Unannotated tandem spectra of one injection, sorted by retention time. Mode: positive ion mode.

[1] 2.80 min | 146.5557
m/z: 133.052; Int: 100 | m/z: 111.086; Int: 73 | m/z: 99.947; Int: 69 | m/z: 104.029; Int: 65 | m/z: 121.000; Int: 62 | m/z: 135.075; Int: 61 | m/z: 114.879; Int: 59 | m/z: 113.037; Int: 58 | m/z: 123.042; Int: 53 | m/z: 97.991; Int: 51

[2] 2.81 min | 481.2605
m/z: 481.261; Int: 100 | m/z: 337.107; Int: 33 | m/z: 173.064; Int: 21 | m/z: 184.073; Int: 21 | m/z: 209.081; Int: 20 | m/z: 335.116; Int: 19 | m/z: 178.925; Int: 19 | m/z: 300.052; Int: 19 | m/z: 86.035; Int: 18 | m/z: 479.274; Int: 18

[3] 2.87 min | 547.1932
m/z: 337.105; Int: 100 | m/z: 338.107; Int: 38 | m/z: 169.049; Int: 16 | m/z: 233.081; Int: 12 | m/z: 527.494; Int: 11 | m/z: 336.190; Int: 10 | m/z: 235.136; Int: 10 | m/z: 476.072; Int: 9 | m/z: 383.968; Int: 9 | m/z: 238.077; Int: 9

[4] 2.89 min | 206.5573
m/z: 105.035; Int: 100 | m/z: 195.050; Int: 64 | m/z: 174.107; Int: 55 | m/z: 204.052; Int: 49 | m/z: 160.954; Int: 48 | m/z: 191.111; Int: 46 | m/z: 203.070; Int: 43 | m/z: 179.001; Int: 42 | m/z: 162.025; Int: 39 | m/z: 174.057; Int: 39

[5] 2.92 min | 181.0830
m/z: 97.966; Int: 100 | m/z: 141.958; Int: 68 | m/z: 159.030; Int: 41 | m/z: 155.071; Int: 40 | m/z: 106.036; Int: 40 | m/z: 109.064; Int: 38 | m/z: 151.074; Int: 38 | m/z: 159.049; Int: 37 | m/z: 111.040; Int: 35 | m/z: 168.058; Int: 35

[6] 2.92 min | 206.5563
m/z: 105.033; Int: 100 | m/z: 195.051; Int: 52 | m/z: 139.048; Int: 50 | m/z: 160.989; Int: 50 | m/z: 95.094; Int: 49 | m/z: 153.033; Int: 45 | m/z: 187.057; Int: 45 | m/z: 100.072; Int: 42 | m/z: 151.970; Int: 41 | m/z: 109.064; Int: 39

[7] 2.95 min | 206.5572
m/z: 204.055; Int: 100 | m/z: 105.033; Int: 62 | m/z: 191.059; Int: 59 | m/z: 134.104; Int: 57 | m/z: 195.045; Int: 57 | m/z: 87.045; Int: 54 | m/z: 195.117; Int: 49 | m/z: 150.988; Int: 48 | m/z: 162.986; Int: 47 | m/z: 170.015; Int: 47

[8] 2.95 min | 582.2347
m/z: 337.105; Int: 100 | m/z: 267.155; Int: 29 | m/z: 268.114; Int: 22 | m/z: 338.111; Int: 17 | m/z: 167.065; Int: 17 | m/z: 456.882; Int: 16 | m/z: 269.116; Int: 14 | m/z: 181.061; Int: 12 | m/z: 178.986; Int: 11 | m/z: 211.066; Int: 11

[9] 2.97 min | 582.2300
m/z: 337.103; Int: 100 | m/z: 338.109; Int: 32 | m/z: 268.114; Int: 25 | m/z: 186.113; Int: 21 | m/z: 365.138; Int: 18 | m/z: 261.121; Int: 14 | m/z: 339.119; Int: 13 | m/z: 341.118; Int: 12 | m/z: 339.153; Int: 11 | m/z: 350.137; Int: 11

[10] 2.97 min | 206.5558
m/z: 105.033; Int: 100 | m/z: 179.003; Int: 51 | m/z: 107.046; Int: 35 | m/z: 149.091; Int: 32 | m/z: 197.010; Int: 31 | m/z: 106.036; Int: 30 | m/z: 187.056; Int: 30 | m/z: 154.048; Int: 29 | m/z: 179.074; Int: 28 | m/z: 184.980; Int: 28

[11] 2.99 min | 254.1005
m/z: 105.033; Int: 100 | m/z: 210.048; Int: 91 | m/z: 87.047; Int: 79 | m/z: 172.096; Int: 70 | m/z: 139.081; Int: 63 | m/z: 195.109; Int: 61 | m/z: 219.111; Int: 61 | m/z: 197.022; Int: 60 | m/z: 181.157; Int: 56 | m/z: 250.013; Int: 56

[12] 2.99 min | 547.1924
m/z: 337.105; Int: 100 | m/z: 338.112; Int: 17 | m/z: 439.925; Int: 17 | m/z: 233.085; Int: 16 | m/z: 337.178; Int: 16 | m/z: 545.197; Int: 15 | m/z: 339.021; Int: 13 | m/z: 428.351; Int: 13 | m/z: 224.935; Int: 12 | m/z: 300.738; Int: 12

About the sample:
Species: Homo sapiens
Acquired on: maXis (Bruker Daltonics maXis series)
Preparation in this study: Stool swab extraction in 96-well plates; C18 reversed-phase LC-MS/MS, positive mode, maXis QTOF.
Sample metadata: material: human stool
Data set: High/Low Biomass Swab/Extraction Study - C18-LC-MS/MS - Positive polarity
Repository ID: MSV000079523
